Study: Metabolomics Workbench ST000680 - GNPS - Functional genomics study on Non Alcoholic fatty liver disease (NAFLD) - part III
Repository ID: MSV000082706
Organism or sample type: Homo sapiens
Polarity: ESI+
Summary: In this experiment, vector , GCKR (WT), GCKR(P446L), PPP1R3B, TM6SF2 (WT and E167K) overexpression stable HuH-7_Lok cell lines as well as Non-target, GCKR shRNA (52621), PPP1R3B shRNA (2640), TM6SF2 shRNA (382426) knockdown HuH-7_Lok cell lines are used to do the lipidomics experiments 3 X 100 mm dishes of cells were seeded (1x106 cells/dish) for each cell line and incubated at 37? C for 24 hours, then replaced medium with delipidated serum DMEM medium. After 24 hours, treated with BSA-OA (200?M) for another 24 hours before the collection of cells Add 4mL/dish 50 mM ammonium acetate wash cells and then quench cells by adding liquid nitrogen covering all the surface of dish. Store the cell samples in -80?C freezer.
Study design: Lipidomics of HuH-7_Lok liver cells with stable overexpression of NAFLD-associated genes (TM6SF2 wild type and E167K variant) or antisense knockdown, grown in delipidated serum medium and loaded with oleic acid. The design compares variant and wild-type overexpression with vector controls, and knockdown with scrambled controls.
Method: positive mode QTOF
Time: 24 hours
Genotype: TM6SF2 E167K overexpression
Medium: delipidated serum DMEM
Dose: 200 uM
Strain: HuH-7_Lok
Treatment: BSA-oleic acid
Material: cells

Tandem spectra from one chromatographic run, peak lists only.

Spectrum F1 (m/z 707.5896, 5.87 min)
> 125.0003 9
> 184.0733 100
> 185.0759 48
> 705.2849 12

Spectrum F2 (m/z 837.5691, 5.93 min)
> 651.5326 11
> 652.5372 100

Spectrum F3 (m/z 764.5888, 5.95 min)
> 184.0727 20
> 337.2733 5
> 579.5209 12
> 623.5021 62
> 706.5350 100

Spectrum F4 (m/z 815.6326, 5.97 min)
> 184.0725 13
> 630.5402 6
> 732.5491 5
> 756.5502 9
> 757.5546 100

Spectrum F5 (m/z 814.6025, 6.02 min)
> 184.0733 11
> 627.5321 4
> 628.5375 8
> 629.5417 39
> 756.5532 100

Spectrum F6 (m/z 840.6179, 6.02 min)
> 184.0726 12
> 655.5551 6
> 782.5700 100
> 840.6173 33

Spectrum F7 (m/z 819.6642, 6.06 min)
> 184.0733 13
> 732.5538 100
> 819.6674 6

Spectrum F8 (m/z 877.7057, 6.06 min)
> 184.0728 12
> 535.5282 11
> 578.5232 7
> 617.5333 5
> 732.5542 100
> 859.6254 6
> 859.6562 4
> 877.7010 34

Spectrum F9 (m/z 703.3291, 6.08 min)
> 184.0725 100
> 561.4876 5
> 562.4905 33
> 685.5646 4

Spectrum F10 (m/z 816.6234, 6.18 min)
> 184.0729 13
> 631.5563 7
> 758.5692 100
> 816.6141 27

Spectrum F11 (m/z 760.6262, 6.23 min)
> 125.0004 7
> 184.0733 100
> 185.0761 58
> 186.0780 33
> 619.5284 7
> 758.1493 13

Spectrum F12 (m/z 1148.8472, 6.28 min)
> 184.0713 8
> 746.5693 19
> 747.5626 6
> 758.5084 4
> 758.5685 100
> 759.5698 40
> 780.5430 68
> 781.5505 41
> 784.5675 4
> 1148.8307 52

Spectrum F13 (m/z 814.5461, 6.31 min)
> 629.5488 100
> 673.5159 27
> 814.5523 96

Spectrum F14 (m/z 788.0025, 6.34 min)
> 125.0000 5
> 184.0725 100
> 185.0755 34
> 186.0769 25
> 187.0786 4
> 603.5380 8

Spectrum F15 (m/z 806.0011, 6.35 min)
> 184.0723 22
> 623.4970 7
> 650.5247 12
> 746.5613 7
> 747.4894 7
> 747.5685 100
> 748.5738 4
> 784.5988 6
> 785.5969 5
> 786.6051 6

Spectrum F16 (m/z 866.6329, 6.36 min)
> 184.0719 11
> 606.5527 9
> 808.5813 100
> 866.6362 25

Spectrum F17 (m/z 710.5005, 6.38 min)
> 171.1093 1
> 203.1805 2
> 252.2622 2
> 265.2563 2
> 350.2427 17
> 361.2740 28
> 484.2924 3
> 569.4941 7
> 569.5129 2
> 710.5093 100

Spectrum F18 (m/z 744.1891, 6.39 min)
> 184.0730 61
> 313.2724 42
> 575.4962 55
> 575.5320 13
> 600.4846 7
> 600.5146 14
> 601.5142 37
> 602.5123 92
> 603.5176 100
> 735.5618 7

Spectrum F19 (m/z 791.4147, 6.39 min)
> 606.5522 21
> 649.5165 13
> 650.5195 100

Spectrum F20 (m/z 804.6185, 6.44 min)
> 184.0733 17
> 649.5204 14
> 746.5698 100
> 761.4492 5

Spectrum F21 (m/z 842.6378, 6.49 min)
> 184.0720 10
> 657.5702 5
> 784.5846 100
> 842.6343 26

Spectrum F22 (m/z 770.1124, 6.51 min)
> 184.0729 21
> 339.2882 14
> 340.2985 5
> 601.5224 7
> 626.5202 23
> 627.5092 9
> 627.5370 19
> 628.5287 100
> 629.5309 43
> 734.5686 18

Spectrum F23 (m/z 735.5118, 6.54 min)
> 86.0979 4
> 125.0003 10
> 184.0729 100
> 184.9626 6
> 185.0755 39
> 497.3438 5
> 733.2249 16

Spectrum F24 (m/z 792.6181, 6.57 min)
> 184.0727 13
> 607.5556 9
> 651.5320 100
> 734.5689 29

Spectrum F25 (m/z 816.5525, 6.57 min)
> 631.5601 28
> 675.5311 87
> 816.5550 100

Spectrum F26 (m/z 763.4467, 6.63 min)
> 184.0732 100
> 185.0762 47
> 186.0776 34
> 187.0809 5
> 761.1563 5

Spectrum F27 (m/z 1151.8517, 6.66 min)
> 184.0715 10
> 599.5031 5
> 723.4819 6
> 724.4879 4
> 760.5825 100
> 761.5905 55
> 782.5643 97
> 783.5687 50
> 1151.8552 69

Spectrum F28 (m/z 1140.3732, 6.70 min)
> 184.0744 9
> 734.5775 27
> 760.5880 100
> 760.6244 22
> 761.6101 9
> 786.5819 25
> 810.6003 77

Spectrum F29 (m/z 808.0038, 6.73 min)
> 146.9826 6
> 184.0738 32
> 603.5276 14
> 625.5104 36
> 749.5021 63
> 786.5980 93
> 787.6002 100
> 788.6022 45

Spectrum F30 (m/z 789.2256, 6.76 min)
> 184.0736 100
> 185.0766 36
> 186.0780 20

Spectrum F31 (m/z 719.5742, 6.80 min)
> 577.5188 14
> 578.5214 100

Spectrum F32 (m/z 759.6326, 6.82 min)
> 184.0727 35
> 618.5427 2
> 759.6309 100

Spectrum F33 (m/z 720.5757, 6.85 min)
> 184.0732 9
> 577.5164 12
> 578.5208 17
> 579.5250 100

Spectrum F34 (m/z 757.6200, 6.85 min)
> 184.0730 15
> 615.5427 5
> 616.5360 100

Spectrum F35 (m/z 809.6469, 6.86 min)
> 146.9823 1
> 184.0729 20
> 604.5288 1
> 626.5217 5
> 750.5102 6
> 809.6361 100

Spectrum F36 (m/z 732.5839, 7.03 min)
> 184.0728 11
> 591.5331 100

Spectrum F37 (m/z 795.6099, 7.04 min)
> 367.3209 4
> 368.3235 4
> 653.5494 10
> 654.5522 100

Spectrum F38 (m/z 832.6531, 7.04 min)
> 184.0725 14
> 691.5646 8
> 774.5995 100

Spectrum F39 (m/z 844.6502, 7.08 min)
> 184.0727 12
> 659.5914 19
> 703.5607 20
> 786.5975 100

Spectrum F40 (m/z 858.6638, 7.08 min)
> 184.0725 10
> 630.5455 5
> 675.5223 5
> 771.5697 6
> 800.6116 100
> 858.6647 44

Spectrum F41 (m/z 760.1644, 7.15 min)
> 184.0736 100
> 618.5538 10
> 619.5582 10

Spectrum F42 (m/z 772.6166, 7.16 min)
> 184.0735 17
> 629.5470 11
> 630.5541 16
> 631.5579 100

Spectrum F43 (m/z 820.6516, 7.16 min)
> 184.0732 4
> 393.3367 6
> 679.5665 100
> 762.6030 27

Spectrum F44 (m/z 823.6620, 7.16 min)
> 184.0733 16
> 680.5759 3
> 681.5781 5
> 682.5756 15
> 764.5383 2
> 765.6152 3
> 788.6141 1
> 810.6068 1
> 812.6215 14
> 823.6571 100

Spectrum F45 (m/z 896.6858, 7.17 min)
> 184.0734 15
> 711.6121 12
> 813.6244 46
> 838.6348 100
> 896.6855 53

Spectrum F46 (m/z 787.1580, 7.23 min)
> 184.0726 100
> 185.0759 10

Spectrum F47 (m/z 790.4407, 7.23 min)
> 124.9998 7
> 184.0728 100
> 185.0758 51
> 186.0775 26
> 788.0970 14

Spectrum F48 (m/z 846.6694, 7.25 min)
> 184.0727 11
> 705.5804 12
> 788.6157 100
> 846.6625 23

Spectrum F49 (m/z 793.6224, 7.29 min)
> 164.0077 3
> 184.0733 8
> 185.0770 4
> 186.0786 5
> 630.5551 4
> 651.5332 4
> 652.5350 45
> 750.5107 19
> 789.6310 2
> 793.6301 100

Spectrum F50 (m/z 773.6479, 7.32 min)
> 184.0730 11
> 342.3080 5
> 343.3121 4
> 630.5538 21
> 631.5571 19
> 632.5617 100

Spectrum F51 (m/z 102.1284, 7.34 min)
> 58.0703 4
> 60.0474 80
> 60.0846 23
> 102.1295 100

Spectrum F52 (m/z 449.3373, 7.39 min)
> 59.0627 41
> 419.3029 7
> 419.3161 16
> 449.3377 100

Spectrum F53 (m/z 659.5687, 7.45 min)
> 293.2269 7
> 294.2297 8
> 311.2370 12
> 312.2398 14
> 313.2746 100
> 314.2773 89
> 385.2731 16
> 386.2772 23
> 624.5079 37
> 642.5181 42

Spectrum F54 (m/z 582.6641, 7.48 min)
> 59.0632 5
> 165.0891 5
> 283.2259 6
> 309.2444 18
> 311.2632 14
> 313.2748 100
> 339.2828 10
> 463.3890 6
> 519.4554 5
> 547.4744 69

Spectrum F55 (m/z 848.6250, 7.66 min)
> 184.0727 20
> 707.5917 42
> 790.6285 100
> 813.6818 5

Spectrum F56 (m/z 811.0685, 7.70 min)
> 184.0737 29
> 626.5870 8
> 627.5269 7
> 627.5859 60
> 630.6194 18
> 648.6310 25
> 669.5904 9
> 750.5820 8
> 751.5801 100
> 752.5692 21

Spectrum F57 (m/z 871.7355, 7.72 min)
> 184.0730 14
> 813.6837 100
> 871.7325 20

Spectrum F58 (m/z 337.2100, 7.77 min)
> 59.0624 100
> 67.0562 9
> 81.0689 13
> 95.0884 14
> 105.0722 7
> 109.0992 6
> 133.1034 6
> 245.2224 20
> 263.2568 6
> 279.0894 8

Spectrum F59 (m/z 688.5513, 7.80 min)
> 149.0238 13
> 313.2785 7
> 314.2693 8
> 339.2870 32
> 340.2918 52
> 341.2940 31
> 365.3048 9
> 388.2872 11
> 653.5402 39
> 671.5446 100

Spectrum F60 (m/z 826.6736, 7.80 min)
> 184.0730 35
> 264.2685 11
> 628.5974 18
> 646.6067 32
> 685.5952 7
> 685.6180 15
> 767.4897 7
> 767.5671 12
> 808.6661 100
> 809.6484 6

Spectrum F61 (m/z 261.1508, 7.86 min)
> 98.9758 100
> 99.9791 71
> 140.0028 32
> 141.0011 36
> 158.9900 9
> 159.0002 9
> 160.0083 14
> 160.0342 9
> 201.0961 16
> 244.1651 38

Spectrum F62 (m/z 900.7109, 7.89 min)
> 184.0726 8
> 601.5189 4
> 842.6641 100
> 900.7143 36

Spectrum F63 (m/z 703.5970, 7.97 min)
> 59.0625 96
> 184.0724 100
> 602.5928 11
> 668.5743 6

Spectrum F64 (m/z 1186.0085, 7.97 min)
> 591.4888 30
> 591.5211 6
> 617.5049 100
> 1186.0245 27

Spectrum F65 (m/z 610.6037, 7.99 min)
> 270.2461 5
> 309.2449 4
> 311.2573 37
> 313.2720 19
> 337.2728 7
> 339.2879 62
> 341.3039 17
> 575.5015 100
> 593.5142 7
> 610.5951 10

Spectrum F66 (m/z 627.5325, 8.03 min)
> 271.2448 4
> 289.2665 5
> 327.2905 28
> 328.2902 33
> 339.2877 65
> 340.2932 29
> 341.3013 5
> 592.5380 100
> 610.5534 9

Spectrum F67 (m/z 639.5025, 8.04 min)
> 265.2524 8
> 266.2560 7
> 339.2884 73
> 340.2922 73
> 603.5338 17
> 604.5357 100
> 606.1519 6
> 622.5461 20

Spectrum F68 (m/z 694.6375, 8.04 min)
> 579.5321 100
> 694.6423 37

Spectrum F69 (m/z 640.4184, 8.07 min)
> 339.2895 40
> 340.2928 55
> 341.2959 42
> 603.5358 6
> 604.5383 19
> 605.5400 100
> 623.5524 13

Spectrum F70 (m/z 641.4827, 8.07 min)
> 339.2888 11
> 340.2928 30
> 341.2961 33
> 342.2977 16
> 604.5371 7
> 605.5410 12
> 606.5428 100
> 624.5533 8

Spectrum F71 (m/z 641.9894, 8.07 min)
> 339.2879 9
> 340.2928 23
> 341.2947 28
> 342.2973 15
> 604.5408 5
> 605.5428 4
> 606.5428 100
> 607.5446 5
> 624.5541 7

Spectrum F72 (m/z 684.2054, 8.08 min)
> 207.0299 2
> 221.0827 4
> 266.9951 2
> 281.0507 3
> 295.1009 1
> 341.0168 15
> 355.0688 10
> 400.9887 2
> 429.0854 23
> 684.1997 100

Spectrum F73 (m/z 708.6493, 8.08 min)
> 88.0775 4
> 88.1124 35
> 495.2662 4
> 551.3240 6
> 607.3856 7
> 648.4653 4
> 663.4399 5
> 663.4695 3
> 673.5678 3
> 708.6473 100

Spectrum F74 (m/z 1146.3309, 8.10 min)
> 281.0483 5
> 355.0712 14
> 371.1014 10
> 429.0856 12
> 445.1124 11
> 503.1020 4
> 519.1312 4
> 1111.2888 6
> 1111.3270 7
> 1146.3232 100

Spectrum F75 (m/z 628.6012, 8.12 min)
> 262.2522 23
> 327.2878 9
> 328.2923 17
> 329.2943 11
> 339.2892 8
> 340.2927 17
> 341.2949 10
> 593.5408 69
> 610.5912 7
> 628.5950 100

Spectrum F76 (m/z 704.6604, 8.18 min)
> 59.0631 7
> 184.0723 11
> 380.2922 1
> 405.3072 1
> 563.5519 1
> 628.6036 3
> 669.4890 1
> 687.5570 1
> 702.4236 1
> 704.6668 100

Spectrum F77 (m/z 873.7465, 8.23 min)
> 184.0729 32
> 185.0754 5
> 786.6027 7
> 815.7022 100

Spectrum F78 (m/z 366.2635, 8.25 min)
> 88.1130 100
> 366.2633 26

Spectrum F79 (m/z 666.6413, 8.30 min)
> 339.2903 5
> 340.2921 8
> 341.3015 10
> 342.3084 8
> 364.2930 5
> 365.2985 6
> 366.3102 6
> 367.3121 5
> 631.5563 100
> 649.5662 22

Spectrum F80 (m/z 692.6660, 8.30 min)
> 318.2868 9
> 339.2879 36
> 340.2923 57
> 341.2942 35
> 391.3205 14
> 392.3244 39
> 393.3277 35
> 414.2682 11
> 657.5720 100
> 675.5809 95

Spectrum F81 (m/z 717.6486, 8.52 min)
> 339.2886 21
> 340.2927 18
> 343.2989 6
> 344.3018 5
> 417.3360 6
> 418.3410 8
> 682.5859 100
> 700.5960 79

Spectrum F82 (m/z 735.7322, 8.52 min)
> 59.0629 2
> 88.1133 21
> 184.0724 15
> 185.0720 2
> 264.2693 2
> 349.2569 1
> 630.6190 17
> 648.6226 7
> 675.5121 2
> 735.7288 100

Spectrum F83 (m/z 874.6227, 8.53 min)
> 575.5024 23
> 577.5233 3
> 603.5342 11
> 689.6324 3
> 733.6154 9
> 787.6053 7
> 831.5671 2
> 831.5962 3
> 857.7681 3
> 874.6296 100

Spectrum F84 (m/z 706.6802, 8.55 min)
> 59.0633 9
> 381.3022 14
> 407.3140 18
> 409.3287 16
> 601.5213 16
> 629.5480 8
> 630.6243 3
> 671.5828 5
> 689.5797 7
> 706.6773 100

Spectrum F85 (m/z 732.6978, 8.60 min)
> 59.0635 5
> 184.0727 72
> 414.3466 4
> 672.5632 3
> 672.6006 4
> 672.6411 5
> 674.6658 3
> 697.5933 7
> 715.5945 5
> 732.6989 100

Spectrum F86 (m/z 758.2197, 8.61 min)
> 184.0735 18
> 221.0855 4
> 281.0519 16
> 326.9699 2
> 341.0150 7
> 355.0697 6
> 415.0349 5
> 429.0914 8
> 503.1057 13
> 758.2200 100

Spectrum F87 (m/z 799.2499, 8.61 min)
> 59.0629 34
> 149.0253 38
> 184.0727 61
> 279.1606 73
> 391.2796 100
> 392.2914 59
> 695.6074 41
> 739.4932 47
> 740.4473 28
> 781.6862 29

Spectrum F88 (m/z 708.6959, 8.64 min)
> 59.0633 10
> 409.3303 3
> 410.3353 3
> 411.3409 3
> 551.3259 2
> 603.5249 3
> 607.3997 3
> 650.6414 2
> 663.4499 4
> 708.6962 100

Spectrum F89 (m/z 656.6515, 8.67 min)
> 262.2520 9
> 341.2988 4
> 383.3156 13
> 411.3474 24
> 439.3793 100
> 467.4102 23
> 495.4418 13
> 591.3804 4
> 621.5734 37
> 638.6151 6

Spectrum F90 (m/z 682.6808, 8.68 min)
> 59.0632 4
> 496.2682 8
> 497.2715 8
> 552.3310 5
> 553.3337 17
> 609.3947 20
> 647.5925 17
> 665.4601 100
> 665.5896 15
> 682.6725 56

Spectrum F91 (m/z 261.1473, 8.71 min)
> 89.0582 17
> 98.9772 100
> 99.9734 9
> 99.9829 11
> 139.9992 87
> 142.0916 16
> 158.9999 40
> 200.0614 13
> 201.0238 6
> 226.1749 21

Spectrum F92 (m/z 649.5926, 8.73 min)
> 262.2511 11
> 263.2556 8
> 264.2705 6
> 613.6091 12
> 631.6180 100

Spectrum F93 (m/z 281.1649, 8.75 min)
> 123.0353 5
> 149.0216 60
> 150.0264 88
> 151.0283 100
> 206.0863 9
> 207.0913 15
> 281.1640 26

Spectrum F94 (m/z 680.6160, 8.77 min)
> 495.2649 16
> 551.3255 23
> 607.3893 30
> 645.5795 16
> 663.4514 100
> 680.6158 11

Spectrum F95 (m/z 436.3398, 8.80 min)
> 71.0872 8
> 149.0225 54
> 261.0408 10
> 279.1628 24
> 354.3747 8
> 377.1139 6
> 377.1296 12
> 391.2808 78
> 419.3186 13
> 436.3443 100

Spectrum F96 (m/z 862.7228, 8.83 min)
> 545.4562 7
> 547.4717 9
> 573.4854 15
> 575.4998 9
> 601.5206 4
> 603.5247 2
> 809.6913 2
> 827.7040 35
> 845.7158 5
> 862.7204 100

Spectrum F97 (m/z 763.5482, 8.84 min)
> 59.0622 2
> 88.1126 9
> 101.1084 1
> 184.0728 2
> 577.5316 1
> 578.5161 2
> 658.6432 7
> 676.6648 2
> 676.6835 1
> 763.5554 100

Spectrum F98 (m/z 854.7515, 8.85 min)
> 184.0704 11
> 313.2704 11
> 551.4862 13
> 577.5146 100
> 672.6286 13
> 713.6240 27
> 713.6539 20
> 794.5947 11
> 819.6782 13
> 837.7010 14

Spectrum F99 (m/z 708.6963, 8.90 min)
> 59.0632 4
> 265.2519 4
> 409.3308 100
> 603.5341 67
> 691.5853 4

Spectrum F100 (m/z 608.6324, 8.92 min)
> 240.2647 2
> 268.2999 20
> 286.3091 4
> 340.3573 7
> 590.6188 27
> 608.6323 100

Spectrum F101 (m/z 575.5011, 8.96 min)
> 135.1175 1
> 149.0234 8
> 150.0258 3
> 205.0853 5
> 206.0888 3
> 237.2224 1
> 265.2554 1
> 279.1587 11
> 280.1633 10
> 575.5031 100

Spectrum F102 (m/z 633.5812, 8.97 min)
> 237.2394 4
> 253.2688 3
> 264.2693 53
> 265.2721 46
> 282.2816 8
> 283.2792 6
> 603.6190 4
> 603.6415 4
> 615.6241 30
> 633.5759 100

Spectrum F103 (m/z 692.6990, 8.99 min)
> 59.0634 7
> 301.1408 31
> 302.1459 22
> 413.2643 67
> 414.2688 100
> 577.5182 26
> 657.5764 16
> 674.6694 30
> 675.5929 9
> 692.6976 99

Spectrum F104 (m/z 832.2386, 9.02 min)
> 221.0826 3
> 281.0508 5
> 341.0211 3
> 355.0663 21
> 415.0383 2
> 429.0898 4
> 503.1092 3
> 772.6069 2
> 815.2188 2
> 832.2371 100

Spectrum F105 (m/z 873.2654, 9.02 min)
> 59.0621 4
> 184.0734 7
> 339.2859 1
> 575.4946 2
> 576.5010 1
> 604.5237 1
> 786.6017 9
> 815.6658 2
> 838.6799 1
> 873.2635 100

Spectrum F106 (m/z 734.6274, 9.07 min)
> 184.0734 11
> 409.3292 10
> 435.3455 11
> 437.3653 3
> 463.3768 3
> 465.3924 21
> 491.4137 4
> 493.4262 3
> 629.5516 8
> 734.6254 100

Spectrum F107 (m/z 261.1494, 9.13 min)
> 98.9775 100
> 99.9767 58
> 127.0418 24
> 139.9992 38
> 158.9984 27
> 159.0314 30
> 160.0016 53
> 163.0685 7
> 178.1018 22
> 226.1920 24

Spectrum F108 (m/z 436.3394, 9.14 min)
> 88.1204 4
> 149.0224 43
> 167.0372 9
> 261.0304 7
> 279.1492 4
> 354.3626 9
> 377.1326 19
> 391.2848 57
> 419.3162 14
> 436.3366 100

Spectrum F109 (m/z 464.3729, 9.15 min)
> 74.0984 75
> 88.1124 9
> 171.1402 4
> 342.0111 4
> 343.0214 6
> 377.1707 6
> 382.4037 4
> 431.0644 7
> 447.1186 20
> 464.3665 100

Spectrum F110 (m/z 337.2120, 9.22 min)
> 59.0628 100
> 337.2132 50

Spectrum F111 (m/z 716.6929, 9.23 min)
> 59.0630 19
> 575.5053 2
> 609.2617 1
> 699.5922 2
> 716.6885 100

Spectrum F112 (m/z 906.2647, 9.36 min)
> 221.0836 3
> 281.0509 4
> 341.0168 4
> 355.0695 10
> 429.0869 15
> 503.1048 2
> 589.5189 2
> 603.5304 2
> 870.7573 3
> 906.2548 100

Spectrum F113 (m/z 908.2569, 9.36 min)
> 341.0186 2
> 355.0674 5
> 356.0706 3
> 357.0662 3
> 429.0850 7
> 430.0873 4
> 431.0868 6
> 577.5167 5
> 601.5197 3
> 908.2548 100

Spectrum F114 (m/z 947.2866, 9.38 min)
> 59.0630 3
> 602.5367 1
> 603.5146 1
> 665.5086 1
> 801.6707 1
> 883.7512 1
> 911.7822 1
> 928.8152 1
> 944.2377 1
> 947.2782 100

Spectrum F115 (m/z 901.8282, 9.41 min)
> 577.5125 6
> 578.5102 11
> 601.5154 33
> 602.5189 37
> 603.5334 18
> 604.5372 12
> 866.7180 9
> 866.7611 9
> 883.7656 12
> 884.7717 100

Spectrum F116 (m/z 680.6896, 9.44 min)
> 439.2032 6
> 495.2647 20
> 551.3267 22
> 607.3876 35
> 662.6728 18
> 663.4525 100
> 680.6893 31

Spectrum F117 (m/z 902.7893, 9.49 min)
> 579.5023 4
> 591.5024 2
> 601.5173 3
> 602.5175 3
> 603.5295 48
> 605.5215 3
> 617.5179 3
> 867.7462 3
> 885.7702 10
> 902.7966 100

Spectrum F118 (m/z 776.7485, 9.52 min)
> 494.4906 19
> 505.4247 29
> 507.4376 87
> 521.4579 15
> 522.5206 100
> 533.4557 19
> 540.5321 44
> 545.4526 15
> 547.4680 13
> 758.7341 58
